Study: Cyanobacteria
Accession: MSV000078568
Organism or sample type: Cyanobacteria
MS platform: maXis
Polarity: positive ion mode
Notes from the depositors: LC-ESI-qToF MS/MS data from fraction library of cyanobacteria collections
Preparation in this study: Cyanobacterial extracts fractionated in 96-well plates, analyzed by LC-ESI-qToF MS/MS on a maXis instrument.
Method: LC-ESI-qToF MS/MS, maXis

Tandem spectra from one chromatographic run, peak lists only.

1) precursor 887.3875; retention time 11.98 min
"mz","rel. int."
"226.882","0.20"
"229.070","0.17"
"430.780","0.11"
"515.093","0.17"
"526.677","0.13"
"610.091","0.13"
"827.296","0.18"
"828.309","0.12"
"885.284","1.00"
"885.410","0.17"

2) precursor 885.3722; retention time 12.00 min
"mz","rel. int."
"158.962","0.51"
"218.107","0.55"
"226.951","1.00"
"495.560","0.61"
"516.261","0.44"
"575.262","0.77"
"608.255","0.48"
"827.540","0.46"
"859.585","0.49"
"882.613","0.44"

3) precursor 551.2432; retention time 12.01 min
"mz","rel. int."
"129.991","0.57"
"130.157","0.68"
"221.122","0.39"
"254.283","1.00"
"419.260","0.50"
"481.262","0.85"
"482.265","0.40"
"548.607","0.42"
"549.341","0.55"
"549.642","0.48"

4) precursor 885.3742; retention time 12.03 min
"mz","rel. int."
"325.062","0.94"
"362.935","0.91"
"474.240","0.75"
"495.577","0.70"
"575.262","0.73"
"685.443","0.64"
"770.843","0.69"
"825.519","0.64"
"826.531","0.99"
"882.666","1.00"

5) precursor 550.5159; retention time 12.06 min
"mz","rel. int."
"150.131","0.20"
"217.104","0.19"
"226.945","0.23"
"282.320","0.28"
"481.257","0.20"
"547.361","0.29"
"547.592","0.38"
"548.344","0.40"
"548.498","1.00"
"548.590","0.60"

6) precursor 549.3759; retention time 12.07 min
"mz","rel. int."
"136.106","0.32"
"198.979","0.34"
"213.007","0.31"
"216.917","0.36"
"268.298","0.92"
"298.347","0.52"
"481.258","1.00"
"482.262","0.54"
"524.514","0.35"
"547.588","0.71"

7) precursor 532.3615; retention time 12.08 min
"mz","rel. int."
"226.949","1.00"
"342.186","0.26"
"375.212","0.28"
"464.997","0.32"
"496.855","0.26"
"497.312","0.28"
"529.317","0.50"
"529.406","0.34"
"530.823","0.30"
"532.365","0.79"

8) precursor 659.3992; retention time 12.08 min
"mz","rel. int."
"303.268","0.42"
"304.268","0.61"
"351.292","0.34"
"353.278","0.73"
"430.906","0.36"
"435.312","0.53"
"436.312","0.38"
"615.567","0.29"
"657.369","1.00"
"657.509","0.29"

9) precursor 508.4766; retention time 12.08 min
"mz","rel. int."
"254.247","0.52"
"256.295","0.35"
"287.112","0.34"
"381.190","0.35"
"441.295","1.00"
"442.302","0.36"
"481.180","0.37"
"505.341","0.51"
"505.543","0.40"
"506.560","0.47"

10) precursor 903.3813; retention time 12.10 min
"mz","rel. int."
"460.225","0.37"
"461.229","0.21"
"492.253","0.28"
"519.238","0.39"
"520.246","1.00"
"521.249","0.23"
"548.279","0.20"
"606.284","0.49"
"607.289","0.30"
"635.283","0.20"

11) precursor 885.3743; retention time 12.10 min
"mz","rel. int."
"226.952","1.00"
"515.244","0.60"
"575.262","0.46"
"591.244","0.38"
"593.281","0.37"
"815.513","0.49"
"825.531","0.99"
"826.537","0.98"
"827.537","0.43"
"883.583","0.43"

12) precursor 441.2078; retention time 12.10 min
"mz","rel. int."
"129.986","0.36"
"275.103","0.38"
"315.155","0.37"
"362.197","0.45"
"371.165","0.57"
"376.241","0.43"
"377.218","0.49"
"391.170","0.49"
"438.234","1.00"
"439.298","0.37"

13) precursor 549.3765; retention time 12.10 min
"mz","rel. int."
"243.941","0.79"
"259.113","0.36"
"268.303","0.82"
"282.318","0.48"
"464.521","0.68"
"546.338","0.35"
"547.348","0.62"
"547.362","0.39"
"547.514","0.50"
"547.593","1.00"

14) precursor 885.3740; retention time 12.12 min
"mz","rel. int."
"226.950","0.22"
"379.918","0.16"
"515.248","0.25"
"575.263","0.24"
"610.266","0.34"
"825.526","1.00"
"826.531","0.40"
"827.540","0.20"
"881.632","0.24"
"882.653","0.19"

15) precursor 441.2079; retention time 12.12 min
"mz","rel. int."
"200.103","0.41"
"282.318","0.38"
"287.322","0.41"
"302.211","0.40"
"315.100","0.47"
"371.156","1.00"
"399.144","0.39"
"438.236","0.39"
"439.249","0.59"
"439.496","0.40"

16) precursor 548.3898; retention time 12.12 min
"mz","rel. int."
"150.126","0.85"
"191.080","0.54"
"226.951","1.00"
"243.945","0.53"
"268.292","0.71"
"287.160","0.58"
"371.170","0.51"
"417.252","0.50"
"481.262","0.95"
"545.120","0.64"

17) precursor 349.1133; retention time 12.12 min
"mz","rel. int."
"197.217","0.58"
"206.973","0.78"
"211.001","0.60"
"213.148","0.58"
"222.125","0.49"
"247.133","0.68"
"318.309","0.52"
"347.165","1.00"
"347.220","0.51"
"347.249","0.60"

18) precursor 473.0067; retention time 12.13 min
"mz","rel. int."
"116.052","0.26"
"172.116","0.30"
"203.910","0.17"
"265.964","0.20"
"268.019","0.25"
"269.020","0.18"
"286.038","0.16"
"409.153","0.17"
"471.103","1.00"
"471.370","0.20"

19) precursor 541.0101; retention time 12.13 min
"mz","rel. int."
"123.090","0.59"
"150.130","0.56"
"242.925","0.65"
"283.052","1.00"
"301.061","0.76"
"494.528","0.86"
"505.111","0.62"
"538.595","0.89"
"538.643","0.58"
"539.319","0.59"

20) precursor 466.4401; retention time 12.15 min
"mz","rel. int."
"127.143","0.33"
"130.991","0.31"
"158.962","0.76"
"172.116","0.34"
"200.100","0.33"
"226.949","1.00"
"242.284","0.52"
"265.962","1.00"
"464.192","0.35"
"464.303","0.71"

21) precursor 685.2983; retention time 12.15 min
"mz","rel. int."
"158.960","0.14"
"226.950","0.30"
"243.941","0.10"
"520.576","0.11"
"548.497","0.11"
"564.840","0.11"
"599.387","0.11"
"682.568","0.17"
"683.434","1.00"
"683.570","0.14"

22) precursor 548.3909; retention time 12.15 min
"mz","rel. int."
"130.158","0.42"
"216.918","0.31"
"226.948","0.49"
"254.281","0.39"
"268.297","1.00"
"336.327","0.30"
"377.109","0.30"
"464.520","0.33"
"481.254","0.50"
"545.360","0.37"

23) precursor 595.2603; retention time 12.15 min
"mz","rel. int."
"214.119","0.28"
"226.949","1.00"
"362.925","0.41"
"379.920","0.32"
"441.261","0.29"
"492.542","0.48"
"509.269","0.28"
"525.282","0.36"
"593.497","0.32"
"593.676","0.29"

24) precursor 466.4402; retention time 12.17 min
"mz","rel. int."
"149.023","0.30"
"150.126","0.19"
"226.951","0.47"
"242.285","0.58"
"265.961","0.31"
"462.779","0.25"
"463.270","1.00"
"463.310","0.21"
"464.343","0.23"
"464.777","0.18"

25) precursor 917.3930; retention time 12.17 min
"mz","rel. int."
"226.952","1.00"
"460.227","0.62"
"503.238","0.93"
"534.256","0.76"
"589.274","0.71"
"591.253","0.59"
"620.302","0.74"
"621.300","0.56"
"675.316","0.68"
"676.313","0.59"

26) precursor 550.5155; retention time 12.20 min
"mz","rel. int."
"254.290","0.72"
"268.300","0.55"
"283.323","0.55"
"481.259","1.00"
"482.273","0.51"
"492.553","0.43"
"508.552","0.47"
"547.590","0.91"
"548.497","0.72"
"548.586","0.46"

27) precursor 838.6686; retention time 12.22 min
"mz","rel. int."
"130.157","0.22"
"173.081","0.15"
"226.952","1.00"
"362.924","0.23"
"430.913","0.28"
"498.895","0.25"
"566.885","0.20"
"567.904","0.14"
"702.868","0.24"
"835.599","0.16"

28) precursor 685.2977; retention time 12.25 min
"mz","rel. int."
"226.950","0.16"
"273.074","0.14"
"373.267","0.12"
"399.268","0.10"
"430.904","0.20"
"466.847","0.11"
"533.313","0.11"
"683.372","0.10"
"683.434","1.00"
"683.572","0.16"

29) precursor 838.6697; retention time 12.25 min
"mz","rel. int."
"158.958","0.21"
"226.951","1.00"
"359.022","0.15"
"362.927","0.22"
"417.261","0.14"
"566.889","0.41"
"702.854","0.25"
"770.840","0.29"
"835.539","0.16"
"835.610","0.15"

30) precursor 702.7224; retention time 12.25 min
"mz","rel. int."
"158.963","0.32"
"226.951","0.89"
"362.930","0.32"
"430.915","1.00"
"431.929","0.20"
"432.921","0.19"
"472.375","0.12"
"498.906","0.19"
"566.889","0.24"
"699.473","0.16"

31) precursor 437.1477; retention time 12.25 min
"mz","rel. int."
"175.135","0.65"
"184.896","0.77"
"193.078","0.57"
"226.956","0.73"
"336.258","0.58"
"338.345","0.58"
"375.269","0.65"
"434.286","0.99"
"435.185","0.66"
"435.284","1.00"

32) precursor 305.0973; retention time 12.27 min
"mz","rel. int."
"158.964","0.53"
"167.012","0.58"
"172.104","0.56"
"212.240","0.57"
"302.149","0.51"
"303.104","0.40"
"303.144","1.00"
"303.201","0.65"

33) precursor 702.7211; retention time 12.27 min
"mz","rel. int."
"158.963","0.51"
"226.953","0.69"
"227.954","0.11"
"322.263","0.10"
"362.923","0.32"
"430.913","1.00"
"498.903","0.43"
"566.880","0.28"
"639.395","0.10"
"698.973","0.13"

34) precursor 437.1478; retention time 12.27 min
"mz","rel. int."
"158.160","0.26"
"188.050","0.29"
"193.086","0.23"
"252.881","0.21"
"320.871","0.22"
"371.156","0.27"
"434.285","1.00"
"435.200","0.26"
"435.230","0.21"
"435.285","0.39"

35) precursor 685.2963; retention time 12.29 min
"mz","rel. int."
"129.071","0.11"
"226.951","0.16"
"295.117","0.13"
"315.872","0.12"
"435.189","0.10"
"441.300","0.10"
"547.105","0.09"
"612.231","0.09"
"683.429","1.00"
"683.577","0.38"

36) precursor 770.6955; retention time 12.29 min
"mz","rel. int."
"187.843","0.08"
"226.951","1.00"
"294.940","0.10"
"362.922","0.16"
"430.914","0.34"
"498.900","0.18"
"566.890","0.18"
"634.863","0.14"
"664.459","0.08"
"770.704","0.14"

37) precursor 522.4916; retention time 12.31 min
"mz","rel. int."
"156.092","0.10"
"226.880","0.10"
"269.220","0.11"
"270.232","0.11"
"320.758","0.10"
"455.168","0.19"
"490.183","0.10"
"519.018","0.09"
"519.184","0.12"
"520.419","1.00"

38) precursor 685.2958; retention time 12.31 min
"mz","rel. int."
"158.913","0.16"
"265.884","0.13"
"272.999","0.24"
"312.197","0.16"
"362.821","0.15"
"422.078","0.13"
"522.446","0.16"
"538.199","0.14"
"683.221","1.00"
"683.366","0.58"

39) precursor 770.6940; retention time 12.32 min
"mz","rel. int."
"158.917","0.26"
"226.882","1.00"
"362.815","0.32"
"430.782","0.28"
"498.754","0.25"
"498.806","0.16"
"499.739","0.17"
"566.724","0.24"
"634.681","0.17"
"767.430","0.22"

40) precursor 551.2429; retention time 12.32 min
"mz","rel. int."
"254.206","0.46"
"282.229","0.30"
"294.842","0.43"
"310.177","0.29"
"464.372","0.34"
"465.385","0.29"
"481.116","1.00"
"482.114","0.38"
"548.422","0.58"
"549.430","0.33"

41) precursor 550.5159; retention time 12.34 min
"mz","rel. int."
"164.970","0.37"
"243.870","0.34"
"254.205","0.46"
"265.874","0.46"
"282.230","0.46"
"298.260","0.49"
"317.869","0.37"
"547.420","1.00"
"548.157","0.44"
"548.420","0.78"

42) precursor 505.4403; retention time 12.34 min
"mz","rel. int."
"232.908","0.39"
"233.857","0.34"
"254.209","0.33"
"337.032","0.26"
"389.067","0.27"
"399.115","0.29"
"421.093","0.39"
"437.097","1.00"
"503.125","0.49"
"503.187","0.49"

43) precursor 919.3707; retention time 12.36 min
"mz","rel. int."
"226.954","0.30"
"362.920","0.14"
"503.242","0.35"
"504.246","0.14"
"537.253","0.19"
"564.274","0.16"
"565.245","0.18"
"915.567","0.14"
"916.560","0.13"
"917.545","1.00"

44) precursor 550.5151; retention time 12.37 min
"mz","rel. int."
"202.085","0.22"
"254.282","0.23"
"268.301","0.28"
"362.929","0.28"
"481.260","1.00"
"492.543","0.26"
"547.521","0.23"
"547.590","0.48"
"548.462","0.27"
"548.598","0.51"

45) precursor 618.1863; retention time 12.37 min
"mz","rel. int."
"315.059","0.85"
"317.056","0.33"
"333.068","0.93"
"335.069","0.33"
"521.224","0.77"
"522.227","0.29"
"523.223","0.43"
"577.285","1.00"
"578.295","0.33"
"579.286","0.37"

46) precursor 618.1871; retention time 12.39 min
"mz","rel. int."
"315.058","1.00"
"317.056","0.39"
"333.067","0.81"
"335.066","0.40"
"521.223","0.69"
"522.230","0.27"
"523.222","0.29"
"577.289","0.48"
"578.289","0.35"
"579.285","0.41"

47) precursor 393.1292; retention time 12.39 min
"mz","rel. int."
"120.986","0.35"
"158.963","0.58"
"172.117","0.45"
"204.084","0.42"
"226.951","0.39"
"257.074","0.35"
"349.294","0.35"
"363.164","0.42"
"390.259","1.00"
"391.207","0.58"

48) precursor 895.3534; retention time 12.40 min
"mz","rel. int."
"158.971","0.16"
"226.953","0.20"
"265.959","0.14"
"430.910","0.17"
"455.319","0.12"
"541.224","1.00"
"542.219","0.32"
"618.227","0.14"
"624.871","0.12"
"892.526","0.17"

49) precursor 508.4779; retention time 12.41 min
"mz","rel. int."
"254.283","0.32"
"282.324","0.36"
"437.231","0.43"
"438.238","0.32"
"441.295","1.00"
"469.330","0.41"
"505.323","0.59"
"505.544","0.69"
"505.913","0.33"
"506.553","0.73"

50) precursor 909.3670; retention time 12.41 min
"mz","rel. int."
"226.951","0.77"
"516.244","0.25"
"575.266","0.32"
"577.270","0.39"
"662.307","0.41"
"663.311","0.43"
"664.314","0.27"
"904.567","0.30"
"905.571","1.00"
"906.568","0.33"

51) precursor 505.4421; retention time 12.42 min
"mz","rel. int."
"155.067","0.81"
"281.945","0.73"
"309.328","0.74"
"369.199","0.90"
"371.169","1.00"
"433.249","0.75"
"441.287","0.85"
"502.463","1.00"
"503.285","0.86"
"503.528","0.86"

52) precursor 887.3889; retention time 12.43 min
"mz","rel. int."
"226.949","0.53"
"466.533","0.98"
"467.534","0.54"
"533.252","0.50"
"575.267","0.70"
"593.271","0.49"
"594.279","0.54"
"827.544","1.00"
"828.550","0.95"
"885.549","0.98"

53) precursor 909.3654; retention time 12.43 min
"mz","rel. int."
"226.952","0.54"
"516.244","0.26"
"575.263","0.24"
"576.265","0.53"
"577.269","0.23"
"662.304","0.52"
"663.304","0.67"
"904.561","0.35"
"905.570","1.00"
"906.569","0.36"

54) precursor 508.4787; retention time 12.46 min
"mz","rel. int."
"226.954","0.57"
"270.319","0.39"
"371.163","0.38"
"437.228","0.82"
"441.298","0.80"
"442.304","0.57"
"469.336","0.51"
"471.792","0.52"
"505.544","0.56"
"506.555","1.00"

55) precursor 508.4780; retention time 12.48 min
"mz","rel. int."
"158.964","0.65"
"226.954","0.49"
"256.298","0.36"
"419.194","0.29"
"437.231","0.35"
"440.157","0.32"
"441.299","0.51"
"442.299","0.37"
"505.546","0.42"
"506.552","1.00"

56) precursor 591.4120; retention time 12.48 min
"mz","rel. int."
"125.107","0.88"
"173.081","0.74"
"184.888","0.73"
"282.319","0.67"
"398.827","0.75"
"469.909","0.66"
"525.289","0.90"
"589.283","0.66"
"589.471","1.00"
"589.752","0.77"

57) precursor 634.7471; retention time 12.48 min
"mz","rel. int."
"84.106","0.11"
"158.963","0.51"
"226.952","1.00"
"294.933","0.17"
"362.923","0.90"
"363.935","0.18"
"430.910","0.53"
"498.895","0.13"
"569.313","0.13"
"631.480","0.14"

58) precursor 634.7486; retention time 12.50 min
"mz","rel. int."
"158.965","0.30"
"226.952","1.00"
"228.959","0.06"
"294.939","0.10"
"352.405","0.06"
"362.925","0.68"
"363.930","0.07"
"430.913","0.73"
"498.904","0.22"
"566.887","0.08"
